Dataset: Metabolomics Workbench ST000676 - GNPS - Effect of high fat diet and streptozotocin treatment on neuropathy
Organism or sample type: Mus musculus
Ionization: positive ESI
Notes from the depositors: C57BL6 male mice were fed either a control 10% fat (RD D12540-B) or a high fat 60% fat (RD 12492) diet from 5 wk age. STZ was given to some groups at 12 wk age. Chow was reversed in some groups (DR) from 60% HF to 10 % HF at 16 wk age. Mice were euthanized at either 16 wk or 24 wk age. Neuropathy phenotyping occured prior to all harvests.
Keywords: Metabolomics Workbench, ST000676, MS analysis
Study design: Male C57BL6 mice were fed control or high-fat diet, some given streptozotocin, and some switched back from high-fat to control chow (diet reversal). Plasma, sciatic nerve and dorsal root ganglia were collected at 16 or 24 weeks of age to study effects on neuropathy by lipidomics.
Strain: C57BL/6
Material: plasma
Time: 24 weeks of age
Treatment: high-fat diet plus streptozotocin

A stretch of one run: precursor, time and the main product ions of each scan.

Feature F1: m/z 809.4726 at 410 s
strong (>30%): 184.0733 750.5125 786.6022
medium (5-30%): 604.5378 625.5214 626.5243 649.5244 749.5095 773.5188 787.6109 788.6089 789.6044
weak (<5%): 146.9803 603.5325 790.6158 791.6436

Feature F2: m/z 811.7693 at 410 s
strong (>30%): 184.0726 185.0748
medium (5-30%): 124.9994 184.8572 809.0216
weak (<5%): 86.0971 184.9606 524.3728 525.3770

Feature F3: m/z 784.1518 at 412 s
strong (>30%): 184.0724
medium (5-30%): 185.0760
weak (<5%): 124.9957 186.0711

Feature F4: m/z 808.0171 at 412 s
strong (>30%): 184.0732 786.6050 787.6077 788.6094
medium (5-30%): 625.5175 749.5139
weak (<5%): 185.0764

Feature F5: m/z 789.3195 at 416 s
strong (>30%): 184.0726 185.0757
medium (5-30%): 186.0772 787.0920
weak (<5%): 124.9992 187.0800

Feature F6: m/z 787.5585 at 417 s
strong (>30%): 184.0725 185.0751
medium (5-30%): 124.9995 525.3735 785.0968
weak (<5%): 86.0968 184.9611 524.3723

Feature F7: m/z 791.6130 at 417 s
strong (>30%): 791.6172
medium (5-30%): 184.0719 774.6008 786.6058
weak (<5%): 164.0096 185.0759 186.0759 187.0821 603.5400 605.5593 606.5566 613.5223 625.5253 629.5890 629.6144 650.5189 651.5254 732.5513 737.4932 737.5264 748.5016 749.5184 787.6080

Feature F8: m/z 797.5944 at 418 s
strong (>30%): 184.0727 608.5712 786.6027
medium (5-30%): 614.5239 625.5219 628.5412 738.5157 749.5137
weak (<5%): 185.0763 607.5690 780.5743 787.6072

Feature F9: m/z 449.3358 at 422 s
strong (>30%): 59.0622 407.3893

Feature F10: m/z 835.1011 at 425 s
strong (>30%): 651.5328 652.5363 775.5257 776.5298 835.1019
medium (5-30%): 146.9812 184.0724 629.5547 630.5609 812.6216
weak (<5%): 491.2563 831.9364

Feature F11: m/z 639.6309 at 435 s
strong (>30%): 639.6388
medium (5-30%): 88.1122 264.2671 280.1130 370.3529 534.5114 534.5355 552.5357 566.2286 622.3089 622.3295
weak (<5%): 311.2945 510.2053 534.5541 622.3524 622.3762 622.4183

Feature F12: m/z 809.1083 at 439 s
strong (>30%): 624.5735 625.5757 748.5662 749.5638 751.5322
medium (5-30%): 146.9828 184.0747 580.5397 626.5740 627.5350 721.5526 750.5638 784.5833
weak (<5%): 605.5681 626.6058 722.5655 750.6009 752.5259 785.6548 789.6318 806.5527

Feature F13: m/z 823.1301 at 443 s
strong (>30%): 184.0727 807.6562 808.6434 809.6411 810.6017 823.1237
medium (5-30%): 146.9839 653.5390 681.5746 682.5854 748.5611 748.5896 777.5759 779.5516 784.5809 785.6172 785.6526 785.6975 807.6228 808.5756 808.6038 809.5782 809.6113 811.5848 811.6385 814.6078 814.6388 814.6687

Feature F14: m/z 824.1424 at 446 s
strong (>30%): 184.0727 815.6421
medium (5-30%): 185.0772 640.5936 764.5874 774.5732 786.6006 787.6231 808.5878 810.5887 810.6284 811.6028 811.6293 811.6818 814.6180 814.6440 816.6367
weak (<5%): 124.9980 146.9810 644.6030 749.5976 764.4962 765.5268 765.5744 774.5261 795.6159 806.6502 808.6562

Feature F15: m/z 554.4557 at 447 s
strong (>30%): 369.3528
medium (5-30%): 536.5306 554.4584
weak (<5%): 135.1181 161.1373 257.2265 265.2727 266.2768 537.4421 537.5355

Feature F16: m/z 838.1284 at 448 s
strong (>30%): 184.0731
medium (5-30%): 654.5513 655.5536 778.5387 779.5535 814.6267 836.6116 838.1170
weak (<5%): 124.9990 632.5645 815.6351 835.9705

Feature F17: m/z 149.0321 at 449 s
strong (>30%): 65.0405 93.0337 121.0282
weak (<5%): 80.0254

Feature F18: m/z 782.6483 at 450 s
strong (>30%): 184.0733 602.5858 764.6413
medium (5-30%): 264.2694 584.5766 620.5985 641.5772 723.4949
weak (<5%): 282.2751 586.5936 599.5039

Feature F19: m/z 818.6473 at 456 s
strong (>30%): 656.6172 818.6481
medium (5-30%): 184.0724 638.6057
weak (<5%): 282.2783 620.5931 759.5445 760.5812

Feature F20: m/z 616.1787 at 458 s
strong (>30%): 616.1801
medium (5-30%): 557.1620
weak (<5%): 498.1499

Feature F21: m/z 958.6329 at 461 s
strong (>30%): 663.4537 680.4854
medium (5-30%): 551.3391 607.3953 819.6525
weak (<5%): 495.2510 551.3226 898.6167

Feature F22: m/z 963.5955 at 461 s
strong (>30%): 685.4382 963.5928
medium (5-30%): 301.1452 809.6585 946.7516
weak (<5%): 859.6998 946.7170 960.6053

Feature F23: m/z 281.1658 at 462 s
strong (>30%): 149.0229 150.0260 151.0276
medium (5-30%): 123.0331 206.0893 207.0919 281.1660
weak (<5%): 121.0313 122.0327 205.0823 206.1183

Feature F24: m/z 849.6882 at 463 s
strong (>30%): 791.6348
medium (5-30%): 184.0725 790.6407
weak (<5%): 185.0754

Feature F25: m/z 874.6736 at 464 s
strong (>30%): 816.6529 874.6823
medium (5-30%): 184.0727 787.6701
weak (<5%): 815.6892

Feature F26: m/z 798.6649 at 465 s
strong (>30%): 787.6638
medium (5-30%): 184.0719 391.2759 626.5850 750.5751
weak (<5%): 391.2915 618.6077 657.5824 780.6652 788.6836

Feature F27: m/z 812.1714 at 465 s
strong (>30%): 184.0737 752.5847 753.5575 787.6731 788.6771 809.6550 810.6551 812.1736
medium (5-30%): 146.9792 185.0759 626.5769 627.5833 628.5794 628.6022 629.5576 652.5981 653.5982 750.5740 751.5922 776.5931 777.6052 788.7269
weak (<5%): 607.5639 627.6204 629.6087 776.5715 777.5703

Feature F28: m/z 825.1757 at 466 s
strong (>30%): 184.0726
medium (5-30%): 185.0755 766.5541 810.6584 813.6838 814.6857
weak (<5%): 125.0000 809.6556

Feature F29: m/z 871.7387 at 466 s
strong (>30%): 813.6881
medium (5-30%): 184.0732 871.7399
weak (<5%): 811.6595

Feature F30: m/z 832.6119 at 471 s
strong (>30%): 832.6087
medium (5-30%): 652.6245 670.6334 691.6017
weak (<5%): 184.0728 282.2789 634.6104 649.5178 773.5151 774.6353 828.5709

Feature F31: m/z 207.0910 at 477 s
strong (>30%): 124.9461 151.0259 165.9598 165.9725 192.0928
medium (5-30%): 80.9486 109.9168 163.1274

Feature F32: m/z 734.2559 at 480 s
strong (>30%): 616.1787
medium (5-30%): 674.2273 734.2508
weak (<5%): 184.0751 638.1654 656.1840

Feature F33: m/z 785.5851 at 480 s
strong (>30%): 605.6101 767.6647
medium (5-30%): 264.2682 265.2711 587.6010 604.6070 623.6241 644.6069 785.5742
weak (<5%): 184.0733

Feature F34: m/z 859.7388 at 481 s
strong (>30%): 801.6866
medium (5-30%): 184.0730 859.7452
weak (<5%): 758.5795 799.5125 832.6814

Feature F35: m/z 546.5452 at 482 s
strong (>30%): 151.0965 546.5416
medium (5-30%): 347.3241
weak (<5%): 89.0632 133.0855 273.2225 291.2334 333.2778 333.2980 333.3129 428.3596 487.2819 529.3598 529.3860 529.4036 529.5279

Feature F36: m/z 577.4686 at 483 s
strong (>30%): 264.2648 265.2730 369.3526
medium (5-30%): 247.2467 253.2816 279.1531 280.1670 281.1560 282.2793 283.2832 299.1116 413.2602 413.2798 429.3751 445.3645 475.4221 559.5656
weak (<5%): 150.0281 161.1380 163.1517 206.0890 236.2373 237.2386 301.1413 312.3309 445.3826 547.5780 575.7051

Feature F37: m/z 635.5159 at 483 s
strong (>30%): 635.5116
medium (5-30%): 59.0620 428.3618 487.4113 488.4199
weak (<5%): 159.0818 165.0857 177.0842 203.1069 231.1435 427.3477 427.3675 431.3400 431.3604 445.3649 489.3949 503.4064 545.4542 545.4820 546.4544 546.4791 573.1900 618.1368 618.1692 618.1882 618.4244

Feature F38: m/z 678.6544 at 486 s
strong (>30%): 678.6513
medium (5-30%): 59.0622 580.5333 618.1790
weak (<5%): 88.1137 291.2403 369.3546 370.3636 563.5530 580.5599 602.6039 617.1719 618.2137 619.1616 643.6428 661.4304 661.4579 661.5167

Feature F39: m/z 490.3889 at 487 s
strong (>30%): 100.1137 490.3951
medium (5-30%): 107.0686 430.3781
weak (<5%): 55.0544 83.0826 88.1076 473.2978

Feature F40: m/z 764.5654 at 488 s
strong (>30%): 579.5328 764.5759
medium (5-30%): 491.3721 575.5023
weak (<5%): 102.1288 465.3555 467.3582 467.3813 493.3910 603.5283 607.4173 616.1647 617.1754 623.5319 704.5569 747.6229

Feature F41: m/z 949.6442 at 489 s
strong (>30%): 949.6519
medium (5-30%): 219.1737 255.1381 311.1988 764.4299 820.4922 876.5480 932.6141
weak (<5%): 199.0761 367.2554 559.5115 602.3160 669.5929 670.5972 671.5784 708.3853 714.4706 781.5585 837.6907 867.6116 876.5940 889.6088 889.6359 932.5695 932.7372

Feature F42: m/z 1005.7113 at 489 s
strong (>30%): 1005.7090
medium (5-30%): 219.1728 255.1376 311.2008 876.5513 932.6185
weak (<5%): 199.0787 309.1965 367.2650 423.3269 714.4636 727.5492 764.4243 764.4487 820.5031 825.6656 837.6606 838.6801 840.5859 901.5740 988.6479 988.7246

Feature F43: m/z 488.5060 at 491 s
strong (>30%): 428.3670 488.5089
medium (5-30%): 97.0727 107.0694 165.0943 289.2844 428.3426 430.3803 471.4627 471.4863
weak (<5%): 89.0591 210.1057 369.3467 446.3690 452.2312 453.3589

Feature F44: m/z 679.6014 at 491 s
strong (>30%): 59.0621 619.1892
medium (5-30%): 262.2533 369.3567 381.3030 382.3084 407.3119 413.2587 581.5413 602.5909 603.5613 603.5933 618.1882 619.2120 621.6009 644.6323 662.4576 662.6069 663.4647
weak (<5%): 574.4879 581.5687

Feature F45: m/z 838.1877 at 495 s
strong (>30%): 654.6173 655.6169 778.6126 779.6148
medium (5-30%): 838.1864
weak (<5%): 836.0154

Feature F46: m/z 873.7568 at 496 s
strong (>30%): 815.7015
medium (5-30%): 184.0720 786.6082

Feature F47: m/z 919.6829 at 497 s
strong (>30%): 837.6813 919.6900
medium (5-30%): 778.6110
weak (<5%): 654.6226

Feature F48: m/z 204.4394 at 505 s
strong (>30%): 102.9671 123.0801 127.9566 149.0170 169.0863 169.9663
medium (5-30%): 95.0886 103.9521 127.9670 145.0882 151.0630 151.0751 162.9713 169.1237 186.9864 186.9994 187.0566 187.0946 187.1136
weak (<5%): 60.0493 103.0978 131.9621

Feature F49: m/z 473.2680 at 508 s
strong (>30%): 473.2674
medium (5-30%): 59.0622 88.1103
weak (<5%): 83.0591 413.2719 414.2501

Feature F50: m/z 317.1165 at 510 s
strong (>30%): 317.1183
medium (5-30%): 256.9590
weak (<5%): 80.9529 98.9763 128.9483 132.0674 146.0751 240.1296 257.2464 271.0545 282.2139 282.2476 299.2089

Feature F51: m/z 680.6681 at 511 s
strong (>30%): 663.4541 680.6669
medium (5-30%): 59.0622 551.3294 607.3942
weak (<5%): 264.2671 369.3492 381.3011 439.2072 495.2666 604.6047 622.6053 662.6411 678.5063
